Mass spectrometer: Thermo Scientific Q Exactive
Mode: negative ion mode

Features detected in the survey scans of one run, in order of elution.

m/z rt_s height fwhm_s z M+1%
244.905 705 2.3e4 95 - -
278.999 705 1.6e4 20 - -
247.937 707 1.4e4 78 - -
98.949 707 9.9e3 18 - -
347.990 707 9.6e3 9 - -
140.035 707 9.5e3 14 - -
293.016 709 1.6e4 78 - -
289.891 709 1.1e4 55 - -
83.001 709 9.8e3 94 - -
228.205 709 9.8e3 8 - -
223.134 709 8.5e3 9 - -
294.000 709 8.4e3 13 - -
176.983 710 3.8e4 7 - -
167.035 710 1.1e4 17 - -
122.024 711 3.3e4 26 - -
220.887 711 1.0e4 30 - -
235.121 711 8.6e3 8 - -
234.158 711 8.5e3 11 - -
119.058 713 1.2e4 18 - -
136.026 713 9.6e3 13 - -
156.965 714 1.7e4 98 - -
217.105 714 1.2e4 18 - -
223.919 714 1.0e4 18 - -
83.049 714 9.9e3 18 - -
213.015 714 9.8e3 18 - -
201.116 714 9.7e3 18 - -
383.984 714 9.7e3 15 - -
249.955 716 4.8e4 91 - -
294.903 716 3.3e4 111 - -
196.983 716 1.5e4 94 - -
281.248 716 1.1e4 37 - -
167.983 716 1.0e4 29 - -
150.948 716 1.0e4 30 - -
450.980 716 8.8e3 10 - -
176.983 718 4.2e4 10 - -
220.913 718 1.1e4 21 - -
248.987 718 1.0e4 27 - -
137.986 718 9.3e3 39 - -
136.893 719 1.1e4 39 - -
130.095 720 8.2e3 30 - -
188.939 722 7.7e4 98 - -
187.097 722 5.5e4 10 - -
252.930 722 1.5e4 78 - -
355.920 722 1.5e4 88 - -
295.085 722 1.1e4 51 - -
325.942 722 1.0e4 21 - -
183.139 722 9.2e3 19 - -
185.020 723 2.7e4 9 - -
278.999 723 2.2e4 25 - -
205.974 723 9.2e3 19 - -
192.958 723 8.4e3 9 - -
158.009 725 2.5e4 9 - -
310.877 725 1.4e4 104 - -
96.985 725 1.3e4 86 - -
132.045 725 1.1e4 46 - -
112.051 725 9.8e3 42 - -
246.898 726 1.0e4 64 - -
180.030 726 9.9e3 42 - -
162.960 728 9.3e4 110 - -
273.917 728 1.9e4 89 - -
221.066 728 1.1e4 60 - -
77.015 729 4.4e4 15 - -
289.948 729 3.2e4 89 - -
129.030 729 1.1e4 25 - -
134.973 731 1.5e4 97 - -
101.006 731 1.1e4 70 - -
293.999 731 1.0e4 15 - -
223.028 731 9.6e3 39 - -
305.922 731 8.9e3 16 - -
122.024 732 2.5e4 10 - -
470.995 732 1.0e4 33 - -
176.983 734 4.6e4 51 - -
327.086 734 1.3e4 43 - -
149.055 734 1.1e4 80 - -
137.967 734 7.8e3 7 - -
94.951 735 1.9e4 79 - -
312.823 735 9.5e3 22 - -
228.932 737 8.1e4 104 - -
286.916 737 3.2e4 139 - -
334.896 737 1.8e4 146 - -
82.030 737 1.2e4 82 - -
150.056 737 1.1e4 70 - -
197.097 737 1.1e4 42 - -
398.123 737 1.1e4 64 - -
325.942 737 7.7e3 18 - -
182.012 738 1.4e4 100 - -
105.955 738 1.4e4 21 - -
118.933 738 1.0e4 42 - -
141.030 740 1.4e4 22 - -
182.009 740 1.4e4 7 - -
222.968 740 8.7e3 27 - -
130.060 741 2.2e4 30 - -
376.906 741 2.0e4 140 - -
145.040 741 1.1e4 22 - -
316.978 741 9.7e3 39 - -
144.995 741 9.2e3 18 - -
383.983 741 9.0e3 13 - -
156.030 743 1.2e4 30 - -
450.979 743 1.1e4 21 - -
315.927 743 1.0e4 24 - -
